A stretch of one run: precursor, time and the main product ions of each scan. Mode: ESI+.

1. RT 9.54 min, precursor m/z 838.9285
70.104 65
158.980 378
215.864 69
226.975 999
265.989 72
362.964 325
363.963 76
365.004 61
423.337 67
430.957 297
586.384 81
757.603 67
834.641 100
836.211 64

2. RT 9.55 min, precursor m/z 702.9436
90.985 124
151.955 91
158.982 531
226.974 999
294.976 108
362.968 186
363.974 151
365.172 174
366.217 97
498.942 101
646.727 85
647.491 94
677.856 83
700.552 110

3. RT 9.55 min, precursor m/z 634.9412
128.962 79
158.980 527
159.984 85
160.984 79
226.920 78
226.975 999
232.075 81
265.987 129
286.928 90
337.146 79
373.228 85
432.251 76
475.351 71
589.490 70

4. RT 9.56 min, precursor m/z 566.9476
67.080 106
90.985 100
158.979 453
188.035 118
198.000 94
226.976 999
227.013 106
270.271 80
283.181 82
289.948 100
293.167 94
310.336 110
362.963 80
564.758 98

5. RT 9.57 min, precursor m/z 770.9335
158.981 216
199.031 54
226.974 999
227.976 57
294.969 180
362.963 527
430.956 336
498.952 142
566.946 175
587.529 60
634.936 57
702.939 85
767.605 60
767.678 57

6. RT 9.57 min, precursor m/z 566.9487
90.889 105
90.989 105
110.895 116
154.869 164
158.979 700
162.030 98
226.974 999
231.950 105
255.088 100
294.973 160
358.264 98
362.958 128
550.383 105
565.102 105

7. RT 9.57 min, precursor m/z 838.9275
158.979 441
162.012 49
164.087 46
167.083 45
226.974 999
244.055 57
265.986 74
294.962 96
362.963 235
430.956 84
498.952 61
549.339 45
705.462 51
836.680 45

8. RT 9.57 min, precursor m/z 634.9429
129.999 119
131.014 72
155.888 62
158.979 478
159.009 82
224.872 72
226.938 70
226.973 999
289.940 70
294.972 76
362.959 122
363.974 122
430.960 87
600.479 70

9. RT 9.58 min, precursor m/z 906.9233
158.980 679
161.034 92
226.973 999
227.024 82
287.021 174
294.965 270
362.962 336
363.971 76
430.954 333
431.948 105
447.939 83
498.952 113
566.941 123
634.937 119

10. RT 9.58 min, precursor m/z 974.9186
107.094 48
126.063 50
137.108 60
158.978 249
220.944 51
226.975 999
294.970 105
309.015 57
362.963 286
430.956 284
498.951 72
566.941 107
634.932 54
792.285 51

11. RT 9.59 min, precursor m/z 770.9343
90.981 126
158.965 690
188.039 52
226.952 999
227.958 72
275.220 54
286.988 70
294.934 99
362.924 122
429.946 51
430.916 103
487.318 53
498.900 59
768.537 65

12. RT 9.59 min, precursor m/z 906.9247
90.907 30
158.964 342
216.920 46
226.952 999
227.956 40
229.006 33
294.941 39
362.927 288
430.912 142
431.930 36
461.273 31
498.899 39
512.932 35
566.888 83

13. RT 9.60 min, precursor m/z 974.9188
158.965 255
216.921 48
226.952 999
227.955 64
294.940 169
362.925 230
364.929 59
422.949 40
430.915 293
431.921 43
498.903 61
507.377 44
566.882 73
702.873 65

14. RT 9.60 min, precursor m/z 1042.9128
158.964 166
226.953 999
362.926 488
430.915 614
498.904 579
566.887 285
567.914 143
634.878 500
635.875 114
702.864 330
703.854 137
770.847 453
838.849 185
974.830 127

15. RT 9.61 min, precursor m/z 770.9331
90.980 59
158.972 626
192.032 34
216.933 50
218.930 45
226.962 999
227.967 33
262.268 33
294.954 67
362.943 253
363.946 37
430.935 134
447.368 28
498.922 29

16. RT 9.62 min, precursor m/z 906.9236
158.970 196
226.961 999
294.954 271
362.943 681
364.942 100
430.933 863
431.936 93
498.924 459
499.919 75
566.914 395
634.903 251
702.891 267
770.882 210
838.876 147

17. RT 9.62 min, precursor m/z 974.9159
226.960 904
294.955 95
362.943 636
363.940 113
430.935 999
431.936 82
498.922 392
499.919 91
566.913 355
634.900 216
702.894 403
703.906 97
770.883 154
838.873 164

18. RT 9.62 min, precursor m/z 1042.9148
158.971 177
226.962 999
294.951 131
362.942 661
430.932 784
498.919 575
566.914 658
567.908 110
634.909 359
702.896 377
770.888 371
838.883 260
839.875 117
906.862 182

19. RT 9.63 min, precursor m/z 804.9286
158.972 238
226.962 999
265.976 119
294.952 133
362.945 517
430.934 625
431.932 121
498.923 271
565.156 61
566.914 179
634.895 118
702.903 124
770.882 222
801.612 62

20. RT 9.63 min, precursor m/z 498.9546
90.988 188
141.101 107
144.956 101
158.875 74
158.985 686
162.962 184
163.015 86
226.982 999
227.986 132
272.114 81
360.188 64
407.328 72
445.320 83
497.333 66

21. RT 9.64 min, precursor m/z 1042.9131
158.985 342
226.982 939
294.978 126
362.976 727
430.970 999
431.978 137
498.963 470
566.964 545
634.966 352
702.955 528
703.971 96
770.953 427
838.957 391
906.953 233

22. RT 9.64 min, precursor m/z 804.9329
158.985 200
226.982 999
294.979 46
362.977 385
430.973 325
431.037 86
431.966 49
498.962 161
566.965 151
634.969 112
702.954 100
770.950 107
771.974 46
801.659 37

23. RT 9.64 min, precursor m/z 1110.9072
158.985 170
226.983 999
362.974 354
430.971 460
498.968 283
499.969 114
566.963 332
634.956 399
702.955 280
770.953 378
838.950 199
839.943 140
906.949 231
974.944 153

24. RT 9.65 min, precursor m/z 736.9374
133.004 51
158.984 292
226.982 999
227.983 76
294.981 81
362.974 460
363.971 92
430.971 457
431.974 48
498.965 178
566.967 154
634.964 193
702.950 117
703.934 58

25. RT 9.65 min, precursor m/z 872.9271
158.985 348
226.981 999
227.991 79
265.992 83
294.977 243
362.975 504
364.978 76
430.969 525
456.902 79
498.971 111
566.962 215
634.958 204
702.961 176
770.953 152

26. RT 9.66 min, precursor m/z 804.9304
158.988 155
159.987 76
184.104 70
226.983 999
266.013 68
294.977 110
362.976 352
363.976 58
430.976 568
498.978 132
566.962 90
572.986 57
634.967 136
702.955 92

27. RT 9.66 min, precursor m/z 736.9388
158.987 273
226.983 999
227.987 76
277.180 66
362.978 497
393.253 68
430.975 375
431.981 69
498.968 181
566.962 206
634.960 64
702.950 80
702.997 99
704.598 61

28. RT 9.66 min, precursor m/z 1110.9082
226.982 999
242.964 184
362.975 465
430.973 386
498.969 263
566.973 711
634.972 309
702.960 150
770.953 424
838.954 257
839.931 120
906.956 266
974.939 122
1042.965 218

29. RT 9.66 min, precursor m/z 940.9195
158.985 358
226.984 999
322.118 122
329.653 138
362.973 403
430.972 275
498.976 264
566.963 289
634.969 330
702.960 132
703.974 112
770.949 140
838.968 226
906.978 146

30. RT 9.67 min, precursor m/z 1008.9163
158.986 239
226.983 999
362.979 565
401.996 163
430.971 221
469.987 179
498.975 160
566.956 176
634.959 266
702.963 300
770.955 147
873.482 168
906.954 205
1006.828 163

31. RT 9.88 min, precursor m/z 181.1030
95.973 493
96.035 188
97.970 999
98.935 191
113.962 349
118.943 121
123.042 134
137.963 126
140.954 441
142.956 121
142.986 132
159.971 139
166.990 132
171.033 124

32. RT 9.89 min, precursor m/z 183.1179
95.989 152
97.968 999
100.951 165
104.092 150
110.955 150
111.944 142
112.958 205
113.965 312
118.943 212
126.968 142
128.940 142
141.959 176
142.038 173
142.975 142

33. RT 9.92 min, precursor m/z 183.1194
77.905 143
97.974 999
98.942 128
98.965 173
99.975 120
100.939 351
112.975 130
113.970 454
114.965 259
117.981 118
140.049 138
140.975 130
141.965 299
170.068 123

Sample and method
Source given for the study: LapTop
Instrument: maXis
Study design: 47 runs from 96-well plate positions, measured on a maXis instrument.
Study: LapTop v2
